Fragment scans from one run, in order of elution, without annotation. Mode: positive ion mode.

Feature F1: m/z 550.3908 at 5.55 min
(104.106, 15) | (105.115, 15) | (124.999, 13) | (133.070, 9) | (133.972, 8) | (175.988, 12) | (184.071, 66) | (258.112, 14) | (294.154, 6) | (306.790, 7) | (369.671, 7) | (460.858, 7) | (509.889, 7) | (526.990, 9) | (527.997, 14) | (528.945, 8) | (539.502, 7) | (550.384, 100)

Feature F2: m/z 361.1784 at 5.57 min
(97.101, 13) | (105.031, 17) | (105.045, 15) | (163.067, 11) | (164.968, 10) | (175.035, 10) | (178.069, 12) | (195.118, 13) | (195.968, 10) | (216.064, 13) | (220.878, 16) | (226.159, 13) | (229.196, 11) | (235.994, 14) | (320.813, 10) | (332.050, 10) | (339.225, 12) | (361.182, 100)

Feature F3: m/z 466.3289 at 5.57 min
(124.063, 21) | (184.071, 15) | (200.024, 10) | (203.177, 16) | (223.096, 10) | (239.908, 14) | (243.844, 12) | (294.324, 12) | (295.319, 10) | (333.143, 13) | (379.152, 12) | (390.859, 10) | (392.279, 23) | (404.338, 15) | (409.844, 12) | (442.831, 15) | (448.319, 12) | (466.335, 100)

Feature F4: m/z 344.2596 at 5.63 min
(86.095, 11) | (88.074, 10) | (101.041, 9) | (123.082, 10) | (129.963, 8) | (145.030, 8) | (163.079, 11) | (189.169, 11) | (203.052, 8) | (205.196, 8) | (240.269, 12) | (250.891, 9) | (251.908, 8) | (254.892, 9) | (268.897, 13) | (272.047, 9) | (301.145, 9) | (344.261, 100)

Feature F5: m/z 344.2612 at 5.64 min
(83.086, 15) | (86.094, 12) | (106.080, 17) | (132.989, 9) | (151.115, 15) | (163.074, 13) | (196.919, 10) | (208.951, 9) | (240.268, 27) | (243.891, 10) | (291.902, 17) | (294.848, 23) | (298.258, 10) | (298.946, 21) | (327.302, 14) | (342.250, 12) | (342.304, 13) | (344.260, 100)

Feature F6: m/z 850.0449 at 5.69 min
(112.085, 11) | (233.163, 8) | (236.957, 8) | (332.024, 8) | (409.952, 11) | (425.969, 11) | (431.946, 9) | (456.892, 10) | (488.283, 9) | (566.025, 9) | (583.957, 15) | (653.923, 12) | (675.987, 22) | (681.836, 11) | (808.003, 100) | (809.001, 30) | (843.458, 11) | (850.040, 18)

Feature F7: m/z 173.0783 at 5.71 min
(108.917, 10) | (130.947, 7) | (132.958, 7) | (137.131, 10) | (141.066, 8) | (149.943, 10) | (149.961, 11) | (155.137, 7) | (157.127, 13) | (173.076, 100)

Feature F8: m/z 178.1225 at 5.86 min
(100.933, 9) | (119.047, 6) | (120.051, 10) | (155.934, 7) | (155.973, 5) | (159.004, 9) | (162.992, 8) | (167.038, 12) | (171.913, 5) | (172.034, 4) | (178.120, 100)

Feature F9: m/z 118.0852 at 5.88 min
(76.933, 7) | (115.960, 11) | (118.084, 100)

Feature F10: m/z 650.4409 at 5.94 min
(129.991, 5) | (184.038, 5) | (184.072, 100) | (185.077, 8) | (288.930, 5) | (335.229, 4) | (439.016, 7) | (467.348, 4) | (472.878, 4) | (497.023, 5) | (532.793, 4) | (566.842, 4) | (570.721, 4) | (590.907, 4) | (593.311, 5) | (608.190, 5) | (608.941, 4) | (650.441, 63)

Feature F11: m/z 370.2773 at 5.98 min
(128.032, 11) | (129.072, 13) | (140.989, 11) | (172.951, 15) | (203.185, 13) | (207.022, 10) | (240.098, 16) | (266.293, 9) | (279.051, 11) | (311.121, 13) | (315.931, 16) | (334.987, 11) | (335.214, 10) | (336.239, 11) | (349.164, 11) | (351.172, 12) | (355.285, 10) | (370.275, 100)

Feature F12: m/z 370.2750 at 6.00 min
(79.055, 17) | (83.089, 8) | (103.023, 10) | (169.886, 11) | (197.159, 8) | (202.028, 8) | (210.148, 9) | (223.900, 10) | (249.249, 8) | (251.052, 13) | (262.046, 9) | (298.062, 9) | (307.064, 9) | (323.001, 13) | (324.270, 9) | (367.213, 13) | (368.005, 8) | (370.274, 100)

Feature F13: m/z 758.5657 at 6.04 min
(86.096, 7) | (104.105, 4) | (124.999, 4) | (132.100, 4) | (184.073, 100) | (185.073, 7) | (354.085, 8) | (398.773, 5) | (430.291, 5) | (453.678, 5) | (515.168, 5) | (560.806, 4) | (572.491, 5) | (644.325, 4) | (696.688, 4) | (741.659, 5) | (754.568, 6) | (758.575, 74)

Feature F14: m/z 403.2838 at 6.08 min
(81.071, 27) | (119.088, 23) | (131.079, 15) | (149.130, 18) | (161.129, 17) | (174.146, 18) | (199.148, 15) | (201.161, 36) | (202.999, 20) | (223.146, 31) | (259.999, 17) | (275.070, 17) | (283.204, 16) | (293.224, 19) | (311.242, 100) | (355.167, 21) | (384.691, 23) | (401.360, 18)

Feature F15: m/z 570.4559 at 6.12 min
(89.058, 20) | (90.065, 10) | (105.881, 7) | (109.095, 7) | (133.085, 23) | (177.111, 12) | (184.069, 12) | (195.116, 7) | (239.155, 7) | (276.905, 7) | (293.951, 7) | (329.223, 7) | (332.338, 6) | (371.233, 18) | (374.027, 9) | (407.209, 8) | (547.800, 7) | (570.453, 100)

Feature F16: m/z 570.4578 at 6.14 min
(89.059, 9) | (119.088, 12) | (123.056, 12) | (133.084, 30) | (179.928, 12) | (221.139, 11) | (371.227, 69) | (373.227, 10) | (390.272, 13) | (394.207, 10) | (455.728, 10) | (474.333, 10) | (478.087, 9) | (522.376, 9) | (522.789, 11) | (541.498, 15) | (566.265, 9) | (570.461, 100)

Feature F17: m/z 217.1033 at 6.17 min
(81.068, 11) | (132.892, 7) | (156.925, 8) | (156.995, 6) | (171.948, 6) | (174.903, 7) | (174.960, 5) | (187.783, 8) | (192.985, 6) | (198.019, 11) | (217.105, 100)

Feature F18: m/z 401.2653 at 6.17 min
(129.069, 8) | (145.106, 9) | (167.023, 7) | (276.046, 8) | (291.152, 7) | (310.757, 11) | (327.315, 10) | (335.854, 10) | (339.091, 7) | (363.187, 12) | (376.160, 9) | (377.048, 10) | (378.917, 8) | (387.292, 7) | (388.210, 11) | (398.751, 10) | (399.306, 41) | (401.268, 100)

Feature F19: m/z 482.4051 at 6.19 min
(122.026, 11) | (134.091, 15) | (168.965, 13) | (177.105, 11) | (178.110, 11) | (192.956, 12) | (267.268, 11) | (270.981, 11) | (283.175, 100) | (283.208, 14) | (392.729, 13) | (400.884, 11) | (412.723, 12) | (439.754, 11) | (464.752, 12) | (465.383, 23) | (467.124, 13) | (480.232, 12)

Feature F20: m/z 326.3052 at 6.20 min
(95.014, 8) | (163.060, 7) | (163.095, 8) | (165.090, 13) | (192.872, 9) | (217.887, 8) | (221.171, 10) | (238.874, 8) | (246.040, 7) | (251.103, 10) | (261.905, 7) | (263.878, 7) | (267.992, 9) | (273.033, 6) | (306.848, 6) | (309.130, 5) | (310.282, 6) | (326.307, 100)

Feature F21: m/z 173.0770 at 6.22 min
(87.042, 8) | (131.948, 9) | (133.926, 4) | (149.938, 11) | (151.937, 7) | (154.968, 6) | (167.966, 6) | (173.078, 100)

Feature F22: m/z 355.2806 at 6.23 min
(75.025, 7) | (103.073, 6) | (129.066, 11) | (133.097, 10) | (148.895, 7) | (179.012, 9) | (204.064, 8) | (242.854, 9) | (263.076, 8) | (271.165, 7) | (297.883, 8) | (299.147, 6) | (308.931, 7) | (308.976, 8) | (309.171, 6) | (309.856, 5) | (330.813, 8) | (355.281, 100)

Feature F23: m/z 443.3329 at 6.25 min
(102.089, 9) | (200.995, 15) | (213.893, 10) | (219.097, 15) | (231.030, 9) | (236.017, 10) | (276.097, 7) | (300.107, 14) | (305.811, 16) | (377.263, 8) | (387.714, 7) | (389.162, 7) | (400.869, 11) | (408.707, 9) | (419.928, 12) | (421.988, 9) | (441.090, 20) | (443.335, 100)

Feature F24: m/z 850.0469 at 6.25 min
(151.042, 9) | (165.941, 9) | (184.069, 10) | (246.930, 11) | (289.141, 10) | (328.197, 9) | (375.091, 10) | (380.751, 10) | (398.979, 10) | (497.426, 11) | (655.970, 12) | (675.976, 15) | (748.364, 9) | (765.842, 10) | (766.533, 9) | (808.002, 100) | (808.998, 15) | (850.036, 35)

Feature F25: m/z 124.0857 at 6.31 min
(98.001, 14) | (115.964, 23) | (124.086, 100)

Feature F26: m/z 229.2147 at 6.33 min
(89.059, 10) | (97.065, 12) | (115.964, 9) | (117.958, 7) | (118.943, 14) | (123.116, 10) | (133.062, 8) | (145.930, 9) | (145.950, 16) | (163.939, 9) | (173.154, 10) | (204.963, 5) | (229.212, 100)

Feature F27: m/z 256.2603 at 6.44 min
(88.073, 9) | (131.087, 8) | (133.967, 6) | (140.976, 7) | (142.948, 5) | (173.961, 5) | (195.136, 10) | (233.900, 6) | (239.156, 11) | (240.152, 7) | (256.261, 100)

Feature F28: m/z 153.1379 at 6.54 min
(84.054, 5) | (110.076, 7) | (111.081, 4) | (111.093, 7) | (113.964, 5) | (120.024, 9) | (126.972, 5) | (128.988, 5) | (133.927, 3) | (135.966, 3) | (141.046, 5) | (142.969, 7) | (151.021, 4) | (153.137, 100)

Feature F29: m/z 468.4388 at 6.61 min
(109.101, 7) | (157.047, 7) | (189.988, 9) | (198.951, 9) | (239.091, 7) | (240.231, 9) | (311.295, 15) | (321.210, 7) | (328.326, 17) | (340.257, 9) | (340.291, 9) | (368.354, 15) | (402.016, 12) | (409.987, 10) | (428.886, 9) | (428.973, 12) | (445.027, 9) | (468.443, 100)

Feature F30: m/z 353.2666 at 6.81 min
(136.072, 10) | (155.016, 9) | (167.176, 10) | (175.866, 9) | (223.019, 8) | (253.150, 11) | (273.193, 12) | (288.879, 9) | (294.954, 11) | (328.093, 11) | (328.267, 15) | (331.211, 16) | (331.301, 15) | (332.972, 10) | (343.777, 11) | (351.177, 11) | (351.229, 70) | (353.264, 100)

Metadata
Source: Mus musculus
Mass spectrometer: maXis
Health: autism spectrum disorder model
Data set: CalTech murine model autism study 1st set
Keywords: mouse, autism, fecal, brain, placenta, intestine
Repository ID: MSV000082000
